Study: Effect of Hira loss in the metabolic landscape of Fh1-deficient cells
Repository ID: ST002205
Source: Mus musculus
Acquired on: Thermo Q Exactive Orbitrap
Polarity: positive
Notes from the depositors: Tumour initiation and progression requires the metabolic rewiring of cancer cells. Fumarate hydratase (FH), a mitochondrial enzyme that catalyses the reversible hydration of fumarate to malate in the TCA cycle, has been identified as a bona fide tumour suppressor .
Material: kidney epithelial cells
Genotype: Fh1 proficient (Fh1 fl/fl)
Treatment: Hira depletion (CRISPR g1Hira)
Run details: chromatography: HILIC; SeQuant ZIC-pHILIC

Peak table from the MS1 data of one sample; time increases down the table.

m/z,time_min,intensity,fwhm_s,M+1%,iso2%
418.052,9.33,3.5e5,7,-,-
212.071,9.33,3.2e5,9,-,-
365.206,9.35,6.4e5,27,-,-
167.101,9.35,5.3e5,19,-,-
189.087,9.35,4.9e5,8,-,-
150.058,9.35,3.9e5,13,-,-
505.221,9.35,3.8e5,20,-,-
244.118,9.35,3.5e5,16,-,-
144.085,9.35,3.2e5,8,-,-
248.169,9.35,2.7e5,16,-,-
190.107,9.37,9.4e5,26,-,-
170.092,9.37,6.0e5,21,-,-
384.220,9.37,4.0e5,20,-,-
226.107,9.37,3.6e5,21,-,-
136.087,9.37,3.3e5,6,-,-
403.147,9.37,3.0e5,8,-,-
258.152,9.37,2.9e5,10,-,-
100.076,9.37,2.9e5,15,-,-
230.140,9.37,2.9e5,8,-,-
212.077,9.39,7.2e5,10,-,-
123.055,9.39,6.7e5,8,-,-
406.202,9.39,5.0e5,28,-,-
405.172,9.39,3.9e5,20,-,-
127.087,9.39,3.4e5,8,-,-
193.133,9.39,3.0e5,7,-,-
165.102,9.39,2.6e5,9,-,-
139.016,9.39,2.4e5,7,-,-
685.201,9.39,2.3e5,9,-,-
382.200,9.41,1.2e6,22,-,-
156.070,9.41,9.4e5,7,-,-
158.081,9.41,8.5e5,21,-,-
92.016,9.41,7.3e5,10,-,-
578.273,9.41,5.7e5,19,-,-
401.247,9.41,5.1e5,20,-,-
141.113,9.41,5.0e5,21,-,-
168.069,9.41,4.8e5,19,-,-
236.073,9.41,4.8e5,19,-,-
98.984,9.41,4.6e5,17,-,-
196.080,9.41,4.1e5,22,-,-
198.124,9.41,3.8e5,26,-,-
